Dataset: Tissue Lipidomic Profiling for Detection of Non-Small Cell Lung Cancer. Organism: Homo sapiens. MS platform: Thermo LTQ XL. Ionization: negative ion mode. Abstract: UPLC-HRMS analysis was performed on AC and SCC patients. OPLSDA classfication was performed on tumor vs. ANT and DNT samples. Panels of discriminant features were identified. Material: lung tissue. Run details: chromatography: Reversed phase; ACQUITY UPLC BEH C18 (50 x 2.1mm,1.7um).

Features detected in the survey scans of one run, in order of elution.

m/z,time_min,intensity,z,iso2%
132.0191,0.27,3.4e5,-,-
117.0194,0.30,9.0e4,-,-
134.0348,0.34,3.6e5,-,-
341.1259,0.38,8.2e5,-,-
426.1260,0.38,2.1e5,-,-
158.9746,0.38,1.3e5,-,-
115.9194,0.38,1.2e5,-,-
457.1069,0.38,1.2e5,-,-
111.0075,0.40,2.2e5,-,-
265.1482,0.40,1.3e5,-,-
308.0993,0.44,1.4e6,-,-
333.0598,0.44,1.4e6,-,-
133.0130,0.45,1.4e6,-,-
703.1899,0.45,9.5e5,-,-
460.2421,0.45,8.8e5,-,-
189.0397,0.45,8.4e5,-,-
466.1237,0.45,7.2e5,-,-
127.0501,0.45,5.5e5,-,-
617.1551,0.45,5.0e5,-,-
199.0372,0.45,4.4e5,-,-
526.1077,0.45,3.5e5,-,-
131.0450,0.49,1.1e6,-,-
152.8826,0.49,8.7e5,-,-
275.0541,0.49,5.9e5,-,-
305.0129,0.49,5.5e5,-,-
206.0012,0.49,5.2e5,-,-
276.8329,0.49,5.1e5,-,-
300.7491,0.49,5.1e5,-,-
278.8299,0.49,5.0e5,-,-
171.0071,0.49,5.0e5,-,-
282.7780,0.49,4.5e5,-,-
210.8419,0.49,3.8e5,-,-
302.8356,0.49,3.8e5,-,-
174.0875,0.49,3.7e5,-,-
282.0208,0.53,1.2e6,-,-
271.0044,0.53,1.2e6,-,-
383.0711,0.53,1.1e6,-,-
353.0706,0.53,1.0e6,-,-
266.9326,0.53,9.0e5,-,-
185.9932,0.53,8.5e5,-,-
268.8011,0.53,7.9e5,-,-
150.8856,0.53,7.0e5,-,-
139.9834,0.53,6.4e5,-,-
209.0661,0.53,4.5e5,-,-
386.1185,0.53,4.3e5,-,-
240.9938,0.53,4.0e5,-,-
204.9699,0.53,3.7e5,-,-
224.8189,0.53,2.8e5,-,-
227.1398,0.53,2.5e5,-,-
191.9674,0.53,2.3e5,-,-
381.8446,0.53,1.7e5,-,-
129.0158,0.56,1.1e6,-,-
431.1409,0.56,1.1e6,-,-
108.9006,0.56,7.7e5,-,-
240.0488,0.56,7.1e5,-,-
197.9393,0.56,7.0e5,-,-
275.9561,0.56,6.9e5,-,-
188.0446,0.56,6.1e5,-,-
326.0297,0.56,5.4e5,-,-
266.0259,0.56,5.4e5,-,-
298.1146,0.56,5.0e5,-,-
267.0211,0.56,4.7e5,-,-
292.8068,0.56,4.6e5,-,-
286.8617,0.56,3.7e5,-,-
236.0925,0.56,3.6e5,-,-
150.0162,0.56,3.5e5,-,-
105.0180,0.56,3.3e5,-,-
218.8735,0.56,2.9e5,-,-
187.9902,0.56,2.7e5,-,-
167.0429,0.56,2.6e5,-,-
226.9780,0.56,2.3e5,-,-
347.0600,0.56,2.3e5,-,-
126.0020,0.59,1.4e6,-,-
230.0642,0.59,1.2e6,-,-
258.0598,0.59,9.8e5,-,-
280.0420,0.59,6.9e5,-,-
192.9890,0.59,6.3e5,-,-
250.9484,0.59,5.9e5,-,-
411.1192,0.59,5.7e5,-,-
110.8977,0.59,5.3e5,-,-
283.9452,0.59,5.0e5,-,-
252.9455,0.59,5.0e5,-,-
227.9831,0.59,4.8e5,-,-
200.0898,0.59,4.5e5,-,-
593.1942,0.59,4.5e5,-,-
164.9535,0.59,4.4e5,-,-
188.0921,0.59,3.7e5,-,-
304.8327,0.59,3.6e5,-,-
373.8134,0.59,3.6e5,-,-
205.0170,0.59,3.1e5,-,-
275.0320,0.59,2.9e5,-,-
383.2082,0.59,2.8e5,-,-
266.9227,0.59,2.6e5,-,-
162.9560,0.61,1.4e6,-,-
148.0427,0.61,1.4e6,-,-
273.0804,0.61,1.2e6,-,-
190.0538,0.61,8.9e5,-,-
130.0498,0.61,8.9e5,-,-
150.0411,0.61,8.2e5,-,-
161.9930,0.61,7.8e5,-,-
